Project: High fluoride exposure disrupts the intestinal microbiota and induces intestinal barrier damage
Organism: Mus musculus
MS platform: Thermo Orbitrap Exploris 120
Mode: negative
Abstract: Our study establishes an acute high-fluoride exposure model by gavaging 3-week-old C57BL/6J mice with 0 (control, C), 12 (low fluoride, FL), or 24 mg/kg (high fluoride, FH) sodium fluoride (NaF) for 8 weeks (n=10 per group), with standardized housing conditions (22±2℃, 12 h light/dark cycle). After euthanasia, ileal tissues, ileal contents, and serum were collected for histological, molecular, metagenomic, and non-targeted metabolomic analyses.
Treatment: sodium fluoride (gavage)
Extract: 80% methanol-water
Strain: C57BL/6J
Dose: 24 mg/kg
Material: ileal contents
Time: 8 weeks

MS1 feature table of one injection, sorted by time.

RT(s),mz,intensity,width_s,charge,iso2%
444,514.7133,6.0e5,3,1,100
444,370.7753,4.1e5,3,-,-
444,337.8616,1.1e6,2,-,-
444,470.8165,1.0e6,2,-,-
444,472.8124,6.4e5,2,-,-
444,130.9395,5.6e5,2,-,-
444,626.2241,4.4e5,3,1,47
444,339.8587,4.1e5,3,-,-
444,485.7918,3.8e5,2,-,-
445,91.0035,2.3e6,4,-,-
445,174.9558,2.2e6,2,-,-
445,322.8862,1.8e6,2,-,-
445,174.8636,1.5e6,6,-,-
445,362.8744,1.4e6,4,1,9
445,324.8817,8.1e5,1,-,-
445,189.9312,6.0e5,3,-,-
445,323.8719,6.0e5,4,-,-
445,486.7886,1.4e6,2,1,-
445,384.1601,1.0e6,2,1,-
445,351.8665,7.0e5,4,1,42
445,220.8487,6.6e5,7,-,-
445,176.8588,6.2e5,5,-,-
445,320.8858,6.0e5,3,-,-
445,595.2879,4.1e5,6,-,-
445,468.8166,3.9e5,1,-,-
445,634.7191,3.6e5,2,-,-
445,218.8531,1.7e6,8,-,-
445,232.9310,4.6e5,4,-,-
445,246.8858,4.4e5,6,-,-
445,512.7141,3.8e5,2,-,-
445,129.9361,2.7e6,5,-,-
445,438.7836,1.5e6,3,1,-
445,599.3194,1.4e6,5,1,-
445,409.2356,6.0e5,10,1,-
445,328.8296,4.3e5,3,-,-
445,85.9464,3.8e5,4,-,-
446,571.2883,2.7e6,5,1,7
446,484.7886,7.2e5,3,-,-
446,349.8662,5.7e5,4,1,-
446,364.7830,5.1e5,6,1,-
446,478.2931,2.0e6,7,1,-
446,121.9994,1.4e6,19,-,-
446,174.9257,4.9e5,4,-,-
447,403.7858,3.9e5,5,1,-
447,91.0035,2.8e6,3,-,-
447,149.9943,5.9e5,40,-,-
448,494.7888,1.0e6,7,1,12
448,358.8403,4.2e5,7,-,-
448,91.0035,2.8e6,2,-,-
448,246.8635,1.7e6,6,-,-
448,624.2238,4.7e5,5,1,-
448,514.2837,9.3e5,6,1,-
448,466.7939,9.0e5,8,-,-
448,161.9133,6.0e5,4,-,-
448,219.8323,4.2e5,3,-,-
449,288.8583,1.3e6,6,-,-
449,299.7757,8.6e5,3,-,-
449,434.7137,7.3e5,4,1,-
449,357.7809,4.2e5,3,-,-
449,262.8504,4.1e5,5,-,-
449,416.7029,2.9e6,3,1,19
449,217.8537,2.7e6,3,-,-
449,234.8195,2.5e6,2,-,-
449,314.7832,1.7e6,3,1,-
449,214.8590,1.3e6,3,1,-
449,136.8914,1.2e6,5,-,-
449,201.8587,1.2e6,3,-,-
449,244.8483,1.0e6,3,-,-
449,236.8166,8.1e5,3,-,-
449,488.6333,6.9e5,2,1,37
449,235.8196,5.5e5,2,-,-
449,198.8641,5.4e5,3,-,-
449,436.7837,5.4e5,7,-,-
449,433.7052,5.2e5,4,-,-
449,341.7177,4.5e5,2,-,-
449,272.7881,4.2e5,3,1,-
449,255.7904,4.1e5,3,-,-
449,135.8945,4.0e5,6,-,-
449,588.5583,3.7e5,2,1,44
449,202.8570,3.6e5,3,-,-
449,288.6191,1.3e6,11,2,-
449,257.8560,1.2e6,7,-,-
449,253.7933,6.9e5,3,-,-
449,414.7083,5.6e5,3,1,-
449,287.7753,5.5e5,2,1,-
449,297.7326,5.4e5,2,-,-
449,235.8274,5.1e5,3,-,-
449,361.7751,4.1e5,3,-,-
449,295.7356,4.0e5,2,-,-
449,280.8245,1.4e6,5,1,34
449,306.7492,8.5e5,3,1,41
449,462.7081,8.4e5,4,1,63
449,305.1241,8.0e5,11,-,-
449,256.8460,5.0e5,4,-,-
449,259.8553,4.2e5,6,-,-
450,197.8076,1.4e6,2,-,-
450,195.8105,1.2e6,2,-,-
450,199.8047,6.7e5,2,-,-
450,227.9001,4.6e5,3,-,-
450,236.8344,4.5e5,5,-,-
